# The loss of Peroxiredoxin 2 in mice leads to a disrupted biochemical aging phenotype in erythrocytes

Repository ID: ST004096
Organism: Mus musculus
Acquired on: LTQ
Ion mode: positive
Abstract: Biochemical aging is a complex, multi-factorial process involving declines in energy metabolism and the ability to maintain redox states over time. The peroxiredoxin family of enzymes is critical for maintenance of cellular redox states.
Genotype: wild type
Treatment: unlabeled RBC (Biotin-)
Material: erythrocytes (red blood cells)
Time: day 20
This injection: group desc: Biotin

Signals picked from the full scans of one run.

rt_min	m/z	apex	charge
5.80	277.5	8.9e3	-
5.80	162.0	8.6e3	-
5.81	131.2	1.3e4	-
5.81	855.0	1.2e4	-
5.81	638.2	1.1e4	-
5.81	337.7	1.0e4	-
5.81	865.7	8.3e3	-
5.81	733.6	7.5e3	-
5.81	912.6	7.3e3	-
5.82	853.5	2.7e4	-
5.82	501.6	1.6e4	-
5.82	155.1	1.4e4	-
5.82	274.2	1.2e4	-
5.82	328.3	1.2e4	-
5.82	512.4	1.1e4	-
5.82	303.3	1.1e4	-
5.82	848.5	1.1e4	-
5.82	734.7	1.0e4	-
5.82	216.2	1.0e4	-
5.82	532.3	1.0e4	-
5.82	222.2	9.6e3	-
5.82	267.3	9.3e3	-
5.82	649.3	8.8e3	-
5.82	729.5	6.4e3	-
5.82	869.8	3.0e4	-
5.82	585.3	1.9e4	-
5.82	339.3	1.5e4	-
5.82	586.3	1.5e4	-
5.82	840.5	1.4e4	-
5.82	424.3	1.4e4	-
5.82	887.5	1.3e4	-
5.82	350.3	1.2e4	-
5.82	686.6	7.3e3	-
5.83	686.0	9.0e3	-
5.83	644.5	8.6e3	-
5.83	958.6	6.9e3	-
5.83	862.1	6.8e3	-
5.84	882.7	3.0e4	-
5.84	606.5	1.4e4	-
5.84	548.3	1.1e4	-
5.84	681.2	1.1e4	-
5.84	214.1	1.0e4	-
5.84	134.3	8.2e3	-
5.84	369.5	5.0e4	-
5.84	412.4	3.6e4	-
5.84	208.2	2.8e4	-
5.84	667.7	2.4e4	-
5.84	848.0	2.2e4	-
5.84	900.3	2.0e4	-
5.84	642.4	1.8e4	-
5.84	343.3	1.8e4	-
5.84	177.1	1.7e4	-
5.84	124.1	1.6e4	-
5.84	216.1	1.5e4	-
5.84	347.4	1.0e4	-
5.84	430.3	1.0e4	-
5.84	226.2	1.0e4	-
5.84	118.2	9.1e3	-
5.84	448.2	8.8e3	-
5.84	572.3	8.6e3	1
5.84	352.3	7.8e3	-
5.84	608.1	6.7e3	-
5.84	727.0	6.2e3	-
5.85	374.0	6.2e4	-
5.85	623.6	5.6e4	-
5.85	897.6	3.7e4	1
5.85	375.2	3.5e4	-
5.85	601.5	3.4e4	1
5.85	682.3	2.0e4	-
5.85	849.3	2.0e4	-
5.85	176.1	2.0e4	-
5.85	239.2	1.9e4	-
5.85	542.3	1.8e4	-
5.85	308.2	1.8e4	-
5.85	804.5	1.8e4	-
5.85	598.5	1.6e4	-
5.85	776.4	1.5e4	1
5.85	243.1	1.3e4	-
5.85	514.3	1.3e4	-
5.85	335.3	1.1e4	-
5.85	827.8	1.1e4	-
5.85	309.3	1.0e4	-
5.85	481.6	9.5e3	-
5.85	578.4	6.7e3	-
5.86	357.2	3.3e4	-
5.86	900.7	2.9e4	-
5.86	860.6	2.7e4	-
5.86	373.3	2.7e4	-
5.86	604.3	2.3e4	-
5.86	377.3	2.1e4	-
5.86	358.3	2.0e4	-
5.86	376.2	2.0e4	-
5.86	554.4	1.9e4	-
5.86	379.3	1.8e4	-
5.86	306.2	1.7e4	-
5.86	766.4	1.7e4	-
5.86	211.2	1.6e4	-
5.86	636.3	1.5e4	-
5.86	846.6	1.3e4	-
5.86	873.6	1.3e4	-
